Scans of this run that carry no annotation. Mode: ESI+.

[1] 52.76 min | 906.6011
{253.314, 35%} {254.101, 19%} {282.316, 12%} {309.379, 60%} {310.359, 41%} {311.246, 18%} {323.770, 10%} {355.397, 24%} {379.345, 10%} {429.263, 50%} {430.349, 20%} {494.288, 16%} {503.320, 14%} {567.575, 16%} {586.962, 11%} {598.590, 24%} {599.791, 20%} {603.967, 20%} {607.455, 15%} {610.591, 11%} {633.648, 14%} {651.954, 16%} {718.287, 21%} {728.720, 18%} {737.476, 15%} {786.908, 14%} {804.960, 23%} {830.768, 22%} {846.891, 15%} {847.788, 11%} {849.557, 14%} {863.061, 21%} {874.976, 19%} {887.949, 31%} {888.941, 100%} {889.796, 42%}

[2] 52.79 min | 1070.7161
{566.859, 19%} {584.797, 100%} {585.852, 3%} {746.789, 32%} {908.337, 11%} {909.002, 37%} {1053.058, 6%}

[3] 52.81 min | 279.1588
{149.168, 13%} {205.125, 100%} {205.729, 15%} {207.477, 2%} {261.455, 3%}

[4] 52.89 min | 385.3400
{97.133, 100%} {109.134, 74%} {123.165, 13%} {145.136, 16%} {201.247, 20%} {217.274, 24%} {255.323, 58%} {293.363, 12%} {329.661, 25%}

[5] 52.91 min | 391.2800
{113.121, 32%} {149.050, 85%} {167.069, 20%} {261.135, 24%} {279.196, 100%} {280.048, 3%} {306.321, 2%} {307.362, 2%}

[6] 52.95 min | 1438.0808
{704.905, 3%} {705.839, 7%} {706.751, 84%} {720.765, 10%} {732.758, 100%} {733.743, 6%} {734.822, 2%} {746.800, 16%} {889.854, 4%} {915.897, 12%} {916.944, 5%} {1379.443, 5%}

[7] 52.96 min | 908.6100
{289.255, 15%} {299.278, 14%} {313.295, 13%} {322.258, 17%} {348.333, 31%} {355.116, 17%} {369.349, 9%} {406.057, 27%} {428.793, 10%} {456.653, 33%} {504.479, 8%} {546.532, 14%} {558.627, 9%} {566.718, 13%} {570.601, 12%} {584.807, 100%} {601.855, 16%} {603.710, 15%} {612.786, 10%} {629.950, 16%} {695.718, 9%} {714.746, 13%} {720.853, 26%} {725.438, 8%} {738.795, 13%} {746.824, 16%} {754.938, 8%} {779.021, 26%} {783.746, 10%} {790.955, 13%} {827.795, 11%} {832.877, 8%} {837.946, 11%} {857.943, 11%} {891.023, 49%} {891.797, 82%}

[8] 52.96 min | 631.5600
{131.153, 10%} {134.095, 12%} {143.024, 14%} {175.215, 13%} {187.175, 16%} {189.239, 21%} {215.263, 11%} {216.254, 12%} {229.285, 15%} {230.262, 15%} {231.237, 13%} {273.344, 29%} {300.345, 11%} {305.372, 12%} {310.342, 12%} {327.361, 21%} {347.381, 100%} {348.337, 19%} {377.751, 11%} {521.856, 15%} {539.888, 13%} {557.758, 42%} {574.885, 11%} {575.748, 14%} {595.701, 11%} {613.685, 60%}

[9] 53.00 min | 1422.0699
{690.740, 100%} {704.884, 12%} {732.772, 71%} {733.828, 2%} {746.833, 15%} {873.875, 4%} {915.768, 11%} {1363.357, 3%}

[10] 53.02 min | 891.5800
{535.454, 3%} {549.630, 5%} {565.517, 4%} {583.588, 6%} {584.586, 3%} {585.497, 5%} {608.726, 4%} {611.528, 5%} {624.554, 4%} {629.805, 11%} {630.864, 29%} {631.722, 100%} {653.737, 6%} {662.469, 9%} {675.570, 3%} {691.836, 3%} {732.829, 7%} {733.965, 3%} {748.958, 10%} {752.979, 4%} {758.927, 7%} {759.776, 12%} {760.907, 52%} {762.885, 4%} {773.316, 3%} {798.691, 4%} {815.026, 5%} {817.831, 4%} {831.341, 4%} {832.722, 7%} {834.097, 3%} {855.651, 6%} {859.914, 51%} {861.854, 3%} {873.368, 5%} {874.074, 19%}

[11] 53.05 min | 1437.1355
{704.882, 4%} {705.810, 71%} {719.902, 4%} {732.778, 100%} {733.725, 5%} {746.739, 11%} {836.015, 2%} {889.013, 3%} {914.617, 2%} {915.849, 98%} {916.852, 6%}

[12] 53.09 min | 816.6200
{184.147, 13%} {629.788, 13%} {630.824, 16%} {631.813, 100%} {718.908, 2%} {757.880, 4%} {758.888, 5%} {798.920, 11%} {800.008, 2%}

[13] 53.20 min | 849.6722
{117.139, 100%} {118.142, 14%} {184.073, 16%} {227.200, 2%}

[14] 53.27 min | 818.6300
{184.152, 46%} {185.130, 4%} {186.092, 3%} {260.202, 5%} {262.252, 3%} {467.398, 4%} {477.356, 5%} {478.515, 3%} {518.476, 18%} {530.518, 4%} {547.852, 5%} {558.808, 5%} {563.060, 6%} {565.468, 3%} {577.666, 5%} {583.853, 3%} {619.942, 5%} {631.813, 17%} {632.740, 9%} {633.730, 48%} {635.348, 5%} {646.721, 4%} {670.815, 3%} {677.850, 4%} {704.975, 7%} {732.880, 32%} {733.851, 100%} {747.840, 11%} {754.932, 4%} {758.195, 12%} {758.837, 19%} {759.817, 22%} {760.894, 26%} {773.253, 6%} {780.714, 4%} {800.896, 15%}

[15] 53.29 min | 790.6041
{184.223, 3%} {603.796, 15%} {604.772, 19%} {605.764, 100%} {606.882, 3%} {732.869, 62%} {772.651, 2%}

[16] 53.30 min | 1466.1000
{705.804, 6%} {706.818, 11%} {707.821, 8%} {732.762, 91%} {733.774, 100%} {734.775, 21%} {746.816, 12%} {747.813, 15%} {748.769, 3%} {758.800, 12%} {759.818, 20%} {760.791, 11%} {915.966, 5%} {916.904, 6%} {941.832, 5%} {942.890, 15%} {943.919, 13%} {945.006, 2%} {1406.344, 5%} {1407.403, 3%}

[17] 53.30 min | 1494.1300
{732.806, 39%} {733.794, 90%} {734.781, 90%} {735.791, 48%} {736.804, 9%} {746.885, 7%} {747.835, 12%} {748.816, 16%} {749.856, 7%} {758.830, 38%} {759.818, 93%} {760.795, 100%} {761.795, 56%} {762.782, 8%} {772.822, 5%} {773.930, 15%} {774.881, 13%} {775.832, 7%} {916.857, 4%} {917.900, 7%} {918.930, 5%} {942.921, 4%} {943.890, 6%} {944.938, 4%} {1434.515, 13%} {1435.434, 3%}

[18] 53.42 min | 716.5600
{184.149, 100%} {185.109, 3%} {573.750, 10%} {574.695, 43%} {575.682, 83%}

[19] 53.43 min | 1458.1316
{308.205, 10%} {324.365, 3%} {542.628, 2%} {544.670, 14%} {567.880, 4%} {571.662, 16%} {667.683, 6%} {668.717, 33%} {695.753, 11%} {703.940, 6%} {716.818, 8%} {719.912, 11%} {727.722, 66%} {728.448, 10%} {733.019, 3%} {740.790, 4%} {742.846, 3%} {746.782, 10%} {749.360, 3%} {754.760, 100%} {755.720, 3%} {758.752, 2%} {781.718, 5%} {782.434, 6%} {791.106, 6%} {830.849, 4%} {882.836, 52%} {883.765, 83%} {884.851, 67%} {886.080, 6%} {937.945, 3%} {1004.195, 3%} {1133.889, 2%} {1372.044, 4%} {1441.264, 5%} {1442.331, 7%}

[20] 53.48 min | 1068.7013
{453.211, 2%} {464.567, 3%} {564.735, 18%} {582.947, 3%} {635.504, 3%} {726.786, 2%} {749.402, 8%} {863.576, 3%} {888.978, 15%} {906.520, 5%} {976.182, 3%} {977.543, 19%} {1011.090, 3%} {1019.593, 5%} {1029.103, 2%} {1037.163, 14%} {1038.000, 3%} {1050.958, 100%} {1051.958, 2%}

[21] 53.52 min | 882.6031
{279.279, 6%} {307.336, 4%} {308.145, 100%} {324.221, 13%} {363.408, 7%} {476.687, 7%} {501.835, 5%} {522.932, 4%} {559.719, 14%} {561.746, 6%} {572.753, 5%} {587.671, 5%} {592.726, 9%} {600.605, 11%} {603.932, 5%} {619.858, 5%} {622.605, 4%} {627.747, 24%} {628.554, 17%} {643.945, 7%} {667.520, 6%} {670.904, 4%} {696.644, 15%} {699.935, 13%} {732.711, 11%} {741.906, 6%} {759.969, 13%} {762.791, 5%} {787.651, 11%} {822.662, 56%} {823.683, 9%} {835.377, 6%} {850.944, 8%} {864.494, 15%} {865.099, 28%} {866.010, 10%}

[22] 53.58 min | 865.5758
{605.912, 3%} {680.956, 5%} {732.862, 12%} {733.789, 31%} {734.885, 100%} {847.867, 3%}

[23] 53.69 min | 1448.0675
{688.831, 4%} {690.839, 15%} {691.946, 3%} {704.834, 4%} {714.885, 2%} {715.607, 3%} {716.834, 47%} {717.817, 7%} {732.152, 4%} {732.933, 30%} {733.739, 4%} {746.967, 7%} {758.858, 100%} {772.967, 3%} {788.195, 4%} {844.596, 3%} {856.770, 3%} {900.038, 6%} {915.943, 7%} {1109.747, 2%} {1389.589, 3%} {1416.417, 2%} {1428.120, 2%} {1430.658, 5%}

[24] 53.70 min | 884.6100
{308.202, 25%} {309.333, 26%} {310.337, 21%} {313.742, 14%} {395.439, 10%} {476.230, 19%} {560.984, 17%} {575.807, 12%} {587.860, 14%} {602.543, 11%} {604.805, 12%} {629.832, 13%} {647.863, 20%} {648.646, 13%} {690.841, 82%} {699.839, 42%} {702.898, 11%} {718.134, 12%} {725.936, 25%} {744.218, 10%} {753.585, 12%} {758.984, 15%} {759.816, 23%} {768.809, 16%} {812.938, 12%} {821.087, 15%} {824.133, 13%} {824.893, 46%} {825.815, 15%} {826.918, 80%} {849.066, 16%} {850.928, 19%} {852.911, 59%} {867.038, 100%} {867.758, 23%} {872.996, 13%}

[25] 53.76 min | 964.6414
{227.263, 46%} {283.287, 3%} {311.348, 100%} {359.364, 4%} {377.379, 3%} {487.534, 4%} {553.176, 4%} {571.743, 4%} {605.684, 13%} {615.742, 2%} {628.783, 3%} {629.758, 93%} {630.783, 7%} {632.805, 3%} {722.009, 2%} {770.970, 4%} {860.876, 10%} {907.044, 4%} {930.084, 3%} {932.916, 10%} {946.059, 4%} {946.964, 11%} {947.917, 19%}

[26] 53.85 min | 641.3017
{267.298, 67%} {268.206, 3%} {340.175, 30%} {622.827, 6%} {623.877, 33%} {624.493, 100%}

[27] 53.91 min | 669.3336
{204.156, 10%} {283.302, 17%} {455.488, 8%} {466.063, 10%} {495.777, 9%} {510.839, 7%} {512.886, 15%} {525.402, 9%} {528.704, 8%} {538.729, 9%} {540.874, 13%} {544.891, 43%} {545.797, 66%} {548.795, 9%} {549.748, 8%} {551.629, 6%} {552.970, 34%} {555.636, 9%} {567.717, 12%} {571.717, 58%} {593.444, 13%} {595.732, 8%} {610.088, 23%} {610.789, 21%} {611.716, 13%} {612.669, 14%} {613.783, 75%} {624.762, 13%} {634.122, 14%} {634.838, 22%} {635.682, 7%} {637.602, 8%} {640.884, 10%} {650.957, 56%} {651.935, 100%} {652.634, 66%}

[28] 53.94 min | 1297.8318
{300.367, 17%} {403.651, 7%} {434.331, 6%} {440.307, 5%} {470.111, 7%} {541.915, 19%} {588.352, 25%} {629.310, 6%} {637.421, 7%} {662.043, 7%} {697.546, 25%} {757.387, 20%} {758.875, 100%} {759.839, 58%} {760.875, 13%} {769.677, 5%} {810.135, 14%} {845.707, 30%} {947.758, 34%} {970.473, 5%} {979.566, 26%} {1008.082, 25%} {1009.408, 17%} {1017.130, 22%} {1018.646, 17%} {1021.888, 24%} {1041.402, 21%} {1048.375, 7%} {1050.075, 5%} {1078.250, 20%} {1106.136, 41%} {1176.090, 12%} {1179.248, 41%} {1197.123, 5%} {1208.079, 76%} {1252.089, 7%}

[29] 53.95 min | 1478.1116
{720.765, 82%} {732.771, 4%} {734.881, 11%} {746.868, 4%} {758.775, 100%} {759.797, 3%} {772.880, 14%} {903.887, 5%} {941.878, 7%} {1419.431, 5%}

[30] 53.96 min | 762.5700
{125.000, 5%} {184.073, 100%} {185.077, 22%} {186.077, 24%} {187.081, 5%}

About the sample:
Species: Homo sapiens
Acquired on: LTQ Orbitrap Velos
Run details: material: primary human airway epithelial cells; method: lipidomics LC-MS/MS positive mode, HSS T3 column, LTQ Orbitrap Velos; treatment: mock infection; time: 24 h
Study: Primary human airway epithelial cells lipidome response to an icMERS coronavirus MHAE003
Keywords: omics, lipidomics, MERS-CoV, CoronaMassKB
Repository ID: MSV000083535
